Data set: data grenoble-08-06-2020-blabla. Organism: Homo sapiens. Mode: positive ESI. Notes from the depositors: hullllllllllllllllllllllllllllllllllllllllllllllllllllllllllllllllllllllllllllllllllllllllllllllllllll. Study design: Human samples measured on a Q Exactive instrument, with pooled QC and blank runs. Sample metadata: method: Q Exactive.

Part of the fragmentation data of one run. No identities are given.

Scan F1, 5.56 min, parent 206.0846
115.056:3 117.059:3 118.067:100 130.067:77 131.075:6 132.083:24 142.067:7 143.075:4 144.083:17 146.062:58 160.078:90 170.063:38 188.074:93 206.084:82

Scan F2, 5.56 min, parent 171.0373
55.056:8 60.988:3 72.046:41 78.999:16 83.087:12 89.073:50 97.010:84 102.015:3 120.026:44 130.010:34 130.969:3 148.021:100 148.979:10 171.037:8

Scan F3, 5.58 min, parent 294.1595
69.035:100 87.046:92 105.057:32 132.068:6 133.071:5 155.073:25 160.063:6 161.066:7 173.084:39 191.094:44 248.054:3 259.122:15 277.132:17 294.156:7

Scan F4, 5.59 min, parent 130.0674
56.051:2 60.988:4 70.067:2 78.999:11 84.046:26 84.083:44 97.010:100 120.026:33 130.067:56

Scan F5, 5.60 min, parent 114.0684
68.051:13 69.072:1 70.067:2 72.046:2 72.939:4 73.049:9 86.062:2 86.073:11 90.950:2 91.003:4 91.059:26 96.083:1 104.084:3 114.068:100

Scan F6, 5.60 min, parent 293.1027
56.051:5 60.046:5 74.062:10 86.062:15 88.041:8 102.057:4 114.057:12 132.068:70 151.050:5 152.035:3 160.063:100 169.061:3 276.125:4 293.102:45

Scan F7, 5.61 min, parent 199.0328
74.098:18 78.999:11 97.010:21 100.078:5 106.994:40 125.005:100 128.953:3 130.010:4 146.964:3 148.021:7 158.005:43 176.016:36 199.033:2

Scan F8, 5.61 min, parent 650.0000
58.067:20 72.083:60 187.078:2 215.074:1 649.999:100

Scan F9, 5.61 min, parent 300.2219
60.083:9 69.072:15 85.030:100 111.119:8 139.114:9 144.104:3 241.147:10 300.221:76

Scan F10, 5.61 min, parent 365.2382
93.072:8 107.088:8 121.067:25 145.104:8 147.119:12 149.135:10 185.136:8 243.178:9 269.194:21 299.206:8 311.205:11 329.216:35 347.227:55 365.238:100

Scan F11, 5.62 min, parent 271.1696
55.056:29 81.072:6 83.062:12 83.087:6 84.046:51 97.103:19 101.073:19 125.098:25 129.068:30 130.052:100 142.125:11 147.079:33 254.142:8 271.170:27

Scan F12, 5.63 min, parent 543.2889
81.072:11 141.020:27 161.098:17 253.200:32 271.210:44 289.220:15 295.209:15 313.221:18 331.232:100 349.242:41 489.256:15 507.267:18 525.281:13 543.290:23

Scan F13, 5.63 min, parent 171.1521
55.056:10 72.046:39 78.999:14 83.088:13 89.073:45 89.942:3 97.010:78 120.026:39 125.963:4 130.010:36 130.969:6 148.021:100 148.979:15 171.152:70

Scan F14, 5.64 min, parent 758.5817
60.083:7 71.075:3 86.098:33 98.986:2 104.109:2 125.002:22 184.076:100 758.581:59

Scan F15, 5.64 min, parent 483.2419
55.056:5 83.087:8 122.099:100 126.094:8 164.110:11 182.121:29 247.184:51 275.090:6 307.206:8 339.052:4 340.144:7 447.219:4 465.230:25 483.241:57

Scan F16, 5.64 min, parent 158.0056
78.999:11 97.010:41 106.994:24 112.114:2 120.026:3 125.005:100 130.010:4 148.021:11

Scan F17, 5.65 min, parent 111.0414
55.056:5 56.966:4 68.051:11 77.015:4 82.054:4 83.051:5 83.062:13 87.006:25 88.006:100 93.072:4 97.012:92 99.015:7 100.014:4 106.017:10

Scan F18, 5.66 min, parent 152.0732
88.006:5 97.012:5 110.062:89 111.022:3 111.046:3 134.062:2 152.073:100

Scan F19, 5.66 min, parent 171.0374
55.056:9 72.046:47 78.999:12 83.087:13 89.073:48 97.010:81 102.015:3 120.026:44 130.010:39 130.969:3 143.042:3 148.021:100 148.979:10 171.038:6

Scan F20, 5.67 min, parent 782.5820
60.083:9 70.067:4 71.075:4 84.083:3 86.098:43 98.986:3 104.109:2 110.073:2 120.083:6 125.002:24 184.076:100 768.318:2 769.646:2 782.581:65

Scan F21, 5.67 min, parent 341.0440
130.010:19 148.021:47 169.047:31 183.026:16 185.042:48 197.042:45 213.037:31 215.053:91 238.069:55 249.004:14 277.000:100 295.011:38 300.015:34 318.027:36

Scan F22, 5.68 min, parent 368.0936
65.040:8 92.051:72 94.067:2 122.062:29 137.049:3 138.057:4 140.073:9 152.073:29 154.034:3 170.083:3 184.046:25 185.055:6 320.089:2 368.093:100

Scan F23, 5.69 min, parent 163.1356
55.056:37 57.072:100 80.947:16 83.087:7 89.062:91 100.026:10 101.098:20 107.072:20 107.088:9 116.968:24 133.031:11 135.046:8 135.083:11 139.984:54

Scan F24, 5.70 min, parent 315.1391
199.126:11 210.095:24 212.098:23 224.110:10 227.122:87 240.093:12 253.137:11 255.117:51 269.133:34 270.115:11 272.121:16 287.144:58 297.128:76 315.138:100

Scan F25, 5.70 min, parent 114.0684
68.051:10 69.072:2 70.067:3 72.046:2 72.939:3 73.049:8 86.062:2 86.073:11 90.950:2 91.003:5 91.059:27 96.083:1 104.084:3 114.068:100

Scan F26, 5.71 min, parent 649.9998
58.067:8 72.083:70 171.047:3 217.926:2 235.080:7 249.059:2 263.074:27 372.827:16 374.958:3 389.981:5 516.890:2 587.963:12 650.000:100

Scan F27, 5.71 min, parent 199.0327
74.098:15 78.999:10 97.010:22 100.078:5 106.994:43 125.005:100 128.953:4 130.010:5 146.964:3 148.021:7 158.005:46 158.964:2 176.016:38 199.033:2

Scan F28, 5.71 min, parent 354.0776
53.040:5 80.051:3 82.067:2 108.046:4 110.062:25 126.057:45 138.057:27 140.019:2 156.068:5 170.030:24 185.055:11 306.073:2 321.098:3 354.077:100

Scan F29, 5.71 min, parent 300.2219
55.056:3 60.083:6 69.072:4 71.051:4 85.030:65 99.046:98 139.114:3 144.104:2 241.147:11 300.222:100

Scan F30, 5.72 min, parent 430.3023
76.041:18 81.072:6 105.072:7 107.088:9 119.088:8 133.103:8 145.104:8 147.119:10 158.084:8 159.119:10 213.167:9 337.258:11 412.291:32 430.302:100

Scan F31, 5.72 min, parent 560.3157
85.030:19 141.021:17 157.104:13 253.199:20 283.210:21 295.210:36 301.220:28 313.221:42 331.232:53 349.243:61 367.253:11 507.266:20 525.277:25 560.315:100

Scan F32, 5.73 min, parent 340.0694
86.008:5 131.051:4 209.063:23 261.083:46 294.063:100 340.069:42

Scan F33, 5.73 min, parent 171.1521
55.056:6 72.046:34 78.999:15 83.087:11 89.073:42 97.010:83 120.026:41 125.963:4 130.010:35 130.969:7 143.042:4 148.021:100 148.980:16 171.152:58

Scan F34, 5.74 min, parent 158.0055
78.999:11 97.010:43 106.994:25 112.114:2 120.026:3 125.005:100 130.010:4 148.021:11

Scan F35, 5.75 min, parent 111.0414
55.056:5 56.966:4 68.051:9 77.015:4 79.001:4 82.055:5 83.051:4 83.062:7 87.006:23 88.006:100 97.012:82 99.015:5 100.013:4 106.017:7

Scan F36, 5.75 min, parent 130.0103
56.051:2 78.999:12 84.046:23 84.083:39 97.010:100 120.026:33 125.005:3

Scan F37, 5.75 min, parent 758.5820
60.083:8 71.075:3 86.098:37 98.986:3 104.109:2 125.002:24 184.076:100 758.581:61

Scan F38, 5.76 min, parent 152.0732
88.006:10 92.052:2 93.035:2 97.012:8 110.062:91 111.022:5 111.046:3 134.062:3 152.073:100

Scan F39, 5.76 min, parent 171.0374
55.056:8 72.046:36 78.999:16 83.087:10 89.073:42 97.010:84 102.015:4 120.026:47 125.964:3 130.010:39 143.042:3 148.021:100 148.979:13 171.037:8

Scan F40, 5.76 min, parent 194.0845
55.020:3 58.067:3 94.067:52 101.025:8 106.067:5 120.083:2 130.067:35 135.046:9 148.078:100 176.073:31 194.084:2

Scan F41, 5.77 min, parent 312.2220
57.035:2 60.083:12 67.056:7 81.072:3 85.030:100 109.103:5 133.104:4 144.104:3 151.114:3 253.148:3 312.222:68

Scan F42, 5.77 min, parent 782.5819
60.083:9 71.075:4 86.098:40 98.986:3 104.109:3 125.002:25 184.076:100 782.581:63

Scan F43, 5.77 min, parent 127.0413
53.040:3 55.020:12 57.035:62 69.072:2 71.051:13 81.035:4 81.047:4 81.072:5 85.078:2 99.046:5 109.030:2 109.050:3 109.104:5 127.041:100

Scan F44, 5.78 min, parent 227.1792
55.936:4 69.072:8 72.046:4 86.098:100 114.093:13 121.067:5 154.162:23 163.943:5 167.073:14 181.954:6 182.157:17 199.184:18 204.067:6 227.179:73

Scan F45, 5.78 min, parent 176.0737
55.020:3 78.999:5 97.010:18 106.067:6 106.994:20 120.047:3 125.005:63 130.010:4 130.067:50 148.021:12 148.078:100 158.005:16 166.032:12 176.073:18

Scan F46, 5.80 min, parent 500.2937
97.067:12 141.021:15 145.104:9 159.119:8 161.135:6 171.120:9 197.135:7 213.167:12 253.199:41 271.210:49 289.221:14 447.245:10 465.255:20 500.293:100

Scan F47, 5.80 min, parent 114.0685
68.051:10 69.072:1 70.067:2 72.046:1 72.939:4 73.049:2 86.062:2 86.073:11 90.950:1 91.003:4 91.059:7 96.083:1 104.084:2 114.068:100

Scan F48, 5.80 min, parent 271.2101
81.072:8 93.072:5 95.088:10 97.067:5 105.072:7 107.088:7 133.103:6 145.104:11 147.119:9 157.104:7 159.120:11 171.119:7 253.199:32 271.210:100

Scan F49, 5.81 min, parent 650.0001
58.067:10 72.083:69 184.076:2 205.068:3 207.084:1 234.071:4 235.079:2 372.828:3 488.896:4 650.000:100

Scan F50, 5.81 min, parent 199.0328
55.936:2 74.098:14 78.999:9 97.010:24 100.078:4 106.994:39 125.005:100 128.953:4 130.010:5 146.964:5 148.021:9 158.005:43 158.964:2 176.016:38

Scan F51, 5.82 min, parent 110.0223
78.001:7 87.006:100 88.006:2 96.011:15 99.016:2

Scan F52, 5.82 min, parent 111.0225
55.056:5 56.967:5 68.051:9 79.001:6 79.020:3 82.054:4 83.051:4 83.062:9 87.006:28 88.006:100 97.012:90 99.016:8 106.017:6 111.022:5

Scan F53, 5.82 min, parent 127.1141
53.040:9 55.020:16 57.035:100 67.056:2 71.051:17 81.035:8 81.046:6 81.072:7 82.067:7 84.083:3 85.067:4 99.046:10 109.050:4 127.114:16

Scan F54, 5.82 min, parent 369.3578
67.056:14 69.072:9 81.072:20 93.072:10 95.088:24 107.088:10 109.103:20 119.088:10 123.119:8 133.103:8 135.119:13 147.119:28 161.136:17 369.357:100

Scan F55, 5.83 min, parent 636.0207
58.067:18 72.083:54 131.052:2 201.095:1 358.847:2 636.020:100

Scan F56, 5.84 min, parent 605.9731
57.035:32 72.083:8 85.030:2 145.031:2 207.084:3 234.072:3 235.079:5 246.928:5 364.972:3 372.827:3 488.893:18 544.919:36 587.961:7 605.973:100

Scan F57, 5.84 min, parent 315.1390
85.030:22 86.034:7 134.062:7 182.100:7 199.126:21 210.095:7 212.098:13 227.122:100 253.138:10 255.117:64 269.133:35 287.143:66 297.128:56 315.139:81

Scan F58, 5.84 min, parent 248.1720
61.012:21 69.072:28 81.072:7 83.087:8 93.072:12 95.088:10 97.067:16 107.088:10 111.119:6 135.119:35 153.130:52 171.140:14 224.931:9 231.145:100

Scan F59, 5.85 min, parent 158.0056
78.999:11 97.010:40 106.994:25 112.114:2 120.026:3 125.005:100 130.010:4 148.021:12 158.006:2

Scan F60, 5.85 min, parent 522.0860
58.067:4 72.083:61 92.028:2 107.015:2 187.079:2 246.929:64 272.945:2 522.086:100

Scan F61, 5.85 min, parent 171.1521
55.056:7 72.046:40 78.999:13 83.088:10 89.073:45 97.010:83 120.026:39 125.963:6 130.010:37 130.067:24 130.969:7 148.021:100 148.979:21 171.152:65

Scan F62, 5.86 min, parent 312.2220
57.035:3 60.083:13 67.056:3 81.072:5 85.030:100 109.103:8 123.119:2 130.067:18 133.104:2 144.105:2 312.222:68

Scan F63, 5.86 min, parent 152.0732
88.006:10 92.052:2 97.012:9 110.062:91 111.022:6 111.046:3 134.062:3 152.073:100

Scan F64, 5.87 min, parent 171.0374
55.056:10 72.046:49 78.999:14 83.088:15 89.073:54 97.010:86 102.015:4 103.056:9 120.026:42 130.010:35 130.067:100 148.021:96 148.980:9 171.037:9

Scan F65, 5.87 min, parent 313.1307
60.082:8 81.072:4 85.030:50 86.034:13 109.103:3 110.106:2 123.119:2 130.068:11 131.070:11 195.066:3 209.082:4 227.093:9 290.033:2 313.131:100

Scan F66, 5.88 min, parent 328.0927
72.083:8 125.005:3 130.067:96 132.083:7 152.073:9 218.043:30 220.058:33 236.054:20 238.069:22 264.049:40 282.060:81 283.268:4 287.065:57 305.076:100

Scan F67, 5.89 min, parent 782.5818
60.083:9 71.075:3 86.098:42 98.986:3 104.109:2 125.002:25 184.076:100 782.581:67

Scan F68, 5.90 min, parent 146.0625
81.036:2 86.062:2 91.056:10 100.049:4 100.078:4 110.062:2 111.046:3 117.060:2 118.067:71 123.967:2 128.052:2 128.073:3 146.062:100

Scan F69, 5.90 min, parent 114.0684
68.051:10 69.072:1 70.067:1 72.046:2 72.083:1 72.939:3 79.056:1 86.062:2 86.073:10 90.950:1 91.003:2 91.059:1 104.084:3 114.068:100

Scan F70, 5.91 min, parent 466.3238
76.041:34 105.072:14 133.104:13 145.104:14 185.135:14 199.151:13 209.136:22 211.151:13 319.247:23 337.258:20 412.291:100 430.301:81 448.312:69 466.324:62

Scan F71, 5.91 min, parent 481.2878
95.087:13 145.103:10 157.104:10 159.119:14 171.120:10 209.136:10 315.237:13 375.258:19 387.223:13 405.235:12 445.264:27 446.296:20 463.278:14 481.286:100

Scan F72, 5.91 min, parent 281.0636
58.997:6 86.992:7 104.051:4 159.058:22 162.040:4 177.069:17 194.030:11 217.046:7 219.063:4 234.955:5 235.057:13 257.972:8 263.053:100 281.064:79

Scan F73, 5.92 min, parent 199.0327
74.098:15 78.999:7 97.010:20 100.078:4 106.994:35 125.005:100 128.953:2 130.010:4 146.963:3 148.021:9 158.005:43 176.016:38 199.033:2

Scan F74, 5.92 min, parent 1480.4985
56.051:24 70.067:100 72.083:24 83.062:11 84.046:36 84.083:95 86.099:41 91.056:12 110.073:44 120.083:41 129.105:38 136.078:14 1441.853:25 1478.939:14

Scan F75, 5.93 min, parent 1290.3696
56.051:24 70.067:95 72.083:21 84.046:37 84.083:100 86.098:41 110.073:46 120.083:47 129.104:39 1252.620:17 1282.586:32 1287.089:31 1287.973:22 1288.344:28

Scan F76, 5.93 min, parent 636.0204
58.067:19 72.083:62 131.051:2 358.848:1 618.009:5 636.020:100

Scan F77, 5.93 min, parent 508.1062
58.067:4 72.083:47 131.051:2 171.084:1 221.064:1 222.071:4 246.929:24 249.058:3 250.066:34 263.075:1 376.973:2 419.020:8 437.029:1 508.106:100

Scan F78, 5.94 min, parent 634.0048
58.067:15 72.083:59 131.051:6 634.005:100

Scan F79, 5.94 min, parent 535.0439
68.051:4 73.012:3 142.071:5 183.955:10 188.077:15 201.966:14 278.994:4 293.962:7 294.947:3 301.986:8 302.993:54 319.996:5 348.982:15 535.044:100

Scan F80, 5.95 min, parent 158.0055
78.999:11 97.010:43 106.994:26 112.114:2 120.026:3 125.005:100 130.010:4 148.021:11

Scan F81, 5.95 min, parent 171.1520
55.056:12 72.046:57 78.999:11 83.087:17 89.073:71 89.942:4 97.010:63 120.026:31 125.964:4 130.010:26 130.968:4 148.021:70 148.979:14 171.152:100

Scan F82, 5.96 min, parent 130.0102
56.051:2 60.988:3 78.999:11 84.046:25 84.083:46 97.010:100 103.056:2 120.026:32 125.005:3

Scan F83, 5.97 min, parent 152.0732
88.006:14 92.051:3 97.012:12 110.062:89 111.022:8 111.046:3 115.966:2 133.977:2 134.062:3 152.073:100

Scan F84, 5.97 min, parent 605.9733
85.030:7 131.051:20 173.099:7 193.068:6 217.926:15 221.063:52 249.059:97 372.827:97 374.957:7 375.965:30 415.870:5 544.919:16 562.930:41 605.973:100

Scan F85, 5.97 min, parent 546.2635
81.072:2 95.088:2 123.082:3 151.078:8 153.057:4 154.065:9 169.089:6 182.060:6 197.084:100 237.117:4 250.062:3 335.190:32 353.201:18 546.262:5

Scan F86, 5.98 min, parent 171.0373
55.056:13 60.988:3 72.046:51 78.999:16 83.087:15 89.073:64 97.010:86 120.026:43 130.010:42 130.969:4 143.042:3 148.021:100 148.979:12 171.037:7

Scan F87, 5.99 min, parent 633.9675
58.067:17 68.929:2 72.083:62 86.098:2 175.041:2 372.827:17 398.842:2 562.892:2 571.343:2 582.258:1 618.013:2 627.912:2 632.308:2 633.968:100

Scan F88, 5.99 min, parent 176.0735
75.028:2 78.999:3 97.010:9 106.994:8 125.005:30 130.067:100 148.021:6 158.005:6 166.032:5 176.073:12

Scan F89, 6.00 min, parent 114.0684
58.067:1 68.051:9 69.072:1 70.067:1 72.046:2 72.939:3 83.087:1 86.062:2 86.073:10 90.949:1 91.003:3 100.008:1 104.084:3 114.068:100

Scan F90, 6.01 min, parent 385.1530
59.051:2 62.054:2 84.962:1 87.867:2 97.067:3 109.067:2 195.066:9 204.127:2 213.076:10 216.044:2 281.104:11 299.115:11 367.342:2 385.153:100

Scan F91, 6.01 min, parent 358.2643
55.056:2 60.083:9 67.056:10 69.072:5 81.072:37 83.088:2 85.030:28 95.088:43 137.135:22 144.104:4 145.051:2 155.145:13 299.188:2 358.264:100
